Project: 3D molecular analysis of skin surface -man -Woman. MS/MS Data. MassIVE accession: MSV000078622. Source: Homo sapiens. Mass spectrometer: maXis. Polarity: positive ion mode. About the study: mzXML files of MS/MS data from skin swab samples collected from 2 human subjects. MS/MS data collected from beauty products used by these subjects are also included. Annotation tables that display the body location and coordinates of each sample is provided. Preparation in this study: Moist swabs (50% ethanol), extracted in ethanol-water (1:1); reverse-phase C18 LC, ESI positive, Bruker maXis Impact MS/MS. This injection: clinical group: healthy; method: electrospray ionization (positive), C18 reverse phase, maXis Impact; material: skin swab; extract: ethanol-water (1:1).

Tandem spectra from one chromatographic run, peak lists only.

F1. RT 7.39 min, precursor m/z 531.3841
	107.0171  54
	135.0432  67
	166.0943  48
	167.1091  55
	193.7954  76
	262.0942  57
	306.7155  61
	311.2497  52
	323.1812  52
	367.2581  67
	381.3238  59
	422.7749  66
	446.7810  55
	477.3587  55
	489.3262  57
	503.5790  52
	528.3765  49
	531.3849  1000

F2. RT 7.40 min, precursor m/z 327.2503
	102.9670  150
	109.1130  129
	117.0896  134
	127.1103  238
	128.1170  116
	162.1752  114
	199.0618  150
	208.1321  109
	219.1040  119
	221.1031  132
	223.2004  106
	283.2628  114
	285.2796  124
	299.9181  134
	303.2847  129
	307.2421  127
	325.1966  114
	327.2514  1000

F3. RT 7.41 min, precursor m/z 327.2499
	109.0964  107
	111.1159  104
	127.1129  134
	128.1108  125
	149.0221  160
	191.7946  92
	227.1007  175
	238.0362  113
	239.7589  95
	267.1580  113
	267.2621  92
	273.2597  104
	285.2857  98
	294.1826  157
	295.0811  125
	325.1737  131
	325.2635  89
	327.2522  1000

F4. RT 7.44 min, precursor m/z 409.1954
	191.1780  312
	233.1275  43
	295.2219  305
	330.0088  262
	347.2583  199
	351.2904  234
	367.2484  305
	368.2436  99
	407.2751  284
	409.1998  1000

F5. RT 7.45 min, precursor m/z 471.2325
	142.9363  24
	171.1237  25
	180.9249  30
	194.1060  40
	201.1286  32
	231.1138  24
	269.2477  27
	276.1464  29
	296.9168  31
	319.1581  24
	367.2737  25
	421.4382  24
	424.9595  30
	442.0360  31
	443.3175  24
	455.3286  51
	469.3290  29
	471.2359  1000

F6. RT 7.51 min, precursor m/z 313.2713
	139.0652  276
	170.1308  194
	173.1581  229
	184.8955  259
	201.0865  206
	209.1532  323
	209.1791  188
	231.9439  188
	235.2413  265
	262.0981  312
	272.0476  235
	275.2661  224
	279.9568  188
	292.7342  171
	310.9625  194
	311.2455  306
	311.3557  188
	313.2683  1000

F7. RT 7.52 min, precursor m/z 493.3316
	177.1037  74
	284.1585  83
	309.2136  86
	310.2049  69
	334.3255  73
	377.2121  70
	384.2296  77
	395.2292  73
	413.3246  1000
	414.3295  194
	415.3294  80
	440.3435  70
	460.7945  70
	490.2935  73
	490.3361  69
	491.3242  73
	491.3751  104
	493.3341  349

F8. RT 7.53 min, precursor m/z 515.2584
	188.1053  73
	233.0665  84
	323.0171  48
	376.1069  49
	391.2917  52
	401.0807  78
	412.3354  58
	417.2484  55
	421.3607  59
	436.2968  48
	480.3428  63
	482.3112  243
	482.8056  203
	483.3311  52
	488.2092  54
	494.3234  60
	512.3060  130
	515.2612  1000

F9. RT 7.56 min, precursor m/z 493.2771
	174.9223  71
	183.1213  83
	197.1346  90
	211.1045  73
	285.0646  77
	288.9118  88
	329.0761  81
	347.1613  77
	413.3211  1000
	414.3223  199
	414.7353  88
	415.3354  68
	421.2256  71
	460.3040  271
	460.7963  77
	468.0252  103
	490.2956  79
	493.2744  98

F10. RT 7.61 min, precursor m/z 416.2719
	137.0982  98
	237.2265  103
	239.2326  134
	281.2368  96
	295.1939  96
	302.2393  83
	313.1991  98
	318.7033  141
	339.2893  123
	353.2852  89
	354.2847  87
	357.1526  110
	360.7425  92
	405.2170  101
	413.2899  94
	413.3212  89
	414.4034  101
	416.2744  1000

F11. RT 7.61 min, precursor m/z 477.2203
	109.1028  64
	147.1187  57
	195.0909  87
	233.0362  63
	234.7713  56
	279.0640  152
	281.9950  67
	288.1413  51
	288.2899  49
	299.2158  49
	314.1820  56
	334.9952  48
	350.2689  54
	350.7496  48
	411.3526  58
	463.3868  61
	475.3214  89
	477.2243  1000

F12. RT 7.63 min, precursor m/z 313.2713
	105.0335  362
	149.0601  351
	149.1343  457
	150.0715  383
	161.0925  574
	161.1153  457
	162.1046  245
	177.9604  447
	203.1068  564
	223.2009  457
	310.6959  223
	310.9345  202
	310.9801  234
	311.1666  1000
	311.2574  447

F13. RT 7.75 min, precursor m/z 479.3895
	125.1362  326
	133.0827  750
	177.1098  546
	195.1167  371
	235.1282  333
	239.1395  326
	265.1679  311
	265.2068  333
	283.1760  1000
	283.2550  561
	284.1710  311
	285.2728  455
	354.1385  394
	391.3665  508
	435.3827  356
	438.2863  379
	438.7740  318
	477.3503  462

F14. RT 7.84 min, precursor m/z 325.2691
	77.0817  78
	111.0449  95
	111.1204  74
	144.1549  73
	147.1189  76
	151.1144  95
	170.8402  67
	173.9474  71
	195.0947  88
	248.9246  90
	262.0111  90
	267.2562  73
	279.2726  82
	285.2701  71
	301.8556  74
	307.2637  122
	323.3681  94
	325.2728  1000

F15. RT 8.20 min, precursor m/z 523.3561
	193.0816  22
	270.3072  19
	316.1609  18
	338.0807  27
	371.9923  19
	372.8949  19
	374.1182  19
	410.2208  22
	452.2919  22
	452.3159  24
	452.8112  38
	453.8226  23
	500.1468  18
	520.3186  19
	520.3525  21
	521.3420  52
	521.3574  43
	523.3593  1000

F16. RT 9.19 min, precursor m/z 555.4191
	216.9091  77
	226.9547  117
	294.9346  79
	300.3568  75
	312.3010  99
	365.1335  113
	408.7747  79
	412.3640  79
	441.2960  179
	476.8727  75
	477.2074  117
	491.9767  88
	518.3431  86
	532.0242  88
	552.6383  139
	553.3508  152
	553.6189  91
	555.4213  1000

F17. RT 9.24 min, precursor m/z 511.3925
	93.0531  86
	287.1926  77
	336.2275  75
	358.9716  68
	362.9117  57
	373.2598  70
	383.3246  82
	456.3272  59
	469.3526  68
	505.3140  66
	507.7868  73
	508.4283  81
	508.5675  82
	508.8682  95
	509.3767  154
	509.5240  70
	509.5753  227
	511.3956  1000

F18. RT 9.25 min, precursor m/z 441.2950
	125.1317  167
	180.1039  125
	202.0272  280
	226.9510  256
	228.2783  322
	262.0430  208
	306.8867  190
	310.1414  119
	330.2435  167
	347.0688  167
	373.1598  280
	399.9256  179
	438.4947  179
	439.4955  232
	439.6583  48
	441.2985  1000

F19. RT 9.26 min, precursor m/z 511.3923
	78.8830  500
	121.9636  417
	148.9930  488
	172.1378  500
	184.8978  607
	235.1187  560
	271.1450  428
	285.3367  583
	322.7377  464
	338.1642  476
	392.8795  500
	414.3015  702
	441.3010  440
	474.7922  738
	508.5818  1000
	509.3077  607
	509.3617  523
	509.5804  679

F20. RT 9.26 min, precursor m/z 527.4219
	185.1089  60
	217.1169  51
	226.9451  48
	285.2830  43
	323.9689  54
	331.1987  55
	370.6721  41
	378.1279  56
	389.8437  40
	400.8252  51
	417.5041  54
	425.2914  47
	430.2808  41
	461.4003  44
	494.3494  61
	525.3281  47
	525.3573  43
	527.4260  1000

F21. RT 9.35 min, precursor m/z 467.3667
	102.0925  134
	105.0722  163
	197.1265  147
	197.9797  121
	249.2668  127
	263.7826  118
	264.9832  127
	265.1161  105
	298.3523  114
	343.2603  118
	354.0226  105
	429.3755  144
	439.9423  193
	465.1710  98
	465.3508  101
	465.3867  98
	465.8322  98
	467.3658  1000

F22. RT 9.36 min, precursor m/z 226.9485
	140.9940  273
	143.9613  364
	147.1694  127
	158.9647  1000
	199.1155  418
	225.1437  282

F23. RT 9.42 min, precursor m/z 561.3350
	132.9882  291
	226.9481  257
	249.1505  291
	282.2689  372
	298.3419  257
	351.2305  236
	425.8874  230
	479.5013  250
	486.0216  243
	493.1913  257
	493.3472  1000
	493.6997  257
	494.3540  946
	496.3567  331
	545.4393  318
	559.3779  277
	559.4324  648
	559.5112  250

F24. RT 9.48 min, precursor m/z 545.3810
	133.0985  153
	190.9800  150
	235.1224  178
	255.2320  143
	261.1517  268
	270.9705  157
	275.9980  167
	396.2410  164
	407.7576  206
	498.3015  192
	503.3168  153
	510.3472  178
	542.3698  247
	543.3445  171
	543.4001  369
	543.5695  160
	543.8714  171
	545.3799  1000

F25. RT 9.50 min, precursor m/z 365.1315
	120.0396  52
	158.9651  128
	215.8029  34
	226.9455  196
	227.9482  67
	228.9710  58
	231.0992  37
	266.0930  55
	267.9795  60
	287.3451  52
	294.9318  44
	297.0377  32
	297.2195  54
	307.2781  47
	332.0554  59
	363.1819  69
	363.2464  58
	365.1365  1000

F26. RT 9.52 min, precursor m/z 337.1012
	114.0939  192
	125.1004  137
	133.0293  145
	134.9970  137
	168.0469  158
	195.2083  103
	205.1879  150
	212.8737  90
	223.1231  103
	241.2992  175
	261.2571  137
	282.2721  103
	303.3055  132
	304.3081  162
	335.1457  197
	335.1696  184
	335.2229  218
	337.1048  1000

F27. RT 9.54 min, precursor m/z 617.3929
	172.9746  113
	246.2778  125
	254.1738  103
	297.2666  118
	317.7195  147
	381.1103  123
	406.2951  103
	543.3909  101
	549.4067  1000
	549.4816  174
	550.4138  241
	595.3871  115
	596.4074  135
	597.8811  108
	608.5032  108
	609.4069  111
	615.3961  111
	615.4326  224

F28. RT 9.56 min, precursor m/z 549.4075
	233.8909  74
	280.9333  72
	298.3427  426
	299.3544  133
	326.3742  79
	328.3657  74
	377.2634  76
	410.7490  94
	451.3117  76
	455.8388  77
	479.3656  74
	512.2056  81
	531.5149  79
	544.1714  76
	546.6998  74
	547.0063  109
	547.6033  77
	549.4077  1000

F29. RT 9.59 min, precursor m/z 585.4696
	107.0872  94
	190.0072  84
	226.9419  164
	226.9659  82
	227.1999  84
	329.7263  90
	332.9326  110
	379.9048  106
	411.3496  84
	446.8907  100
	476.1031  84
	494.8631  92
	536.6889  100
	548.0917  108
	553.3463  88
	583.4182  178
	583.4814  251
	585.4677  1000

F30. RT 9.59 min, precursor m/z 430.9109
	109.0466  98
	134.1128  107
	158.9629  311
	160.9963  101
	161.0165  92
	226.9500  1000
	227.9529  166
	294.9447  98
	296.9853  98
	320.8599  124
	355.7845  115
	362.9345  192
	365.1406  101
	370.8295  118
	428.3139  145
	429.2660  104
	429.3031  101
	429.3692  86
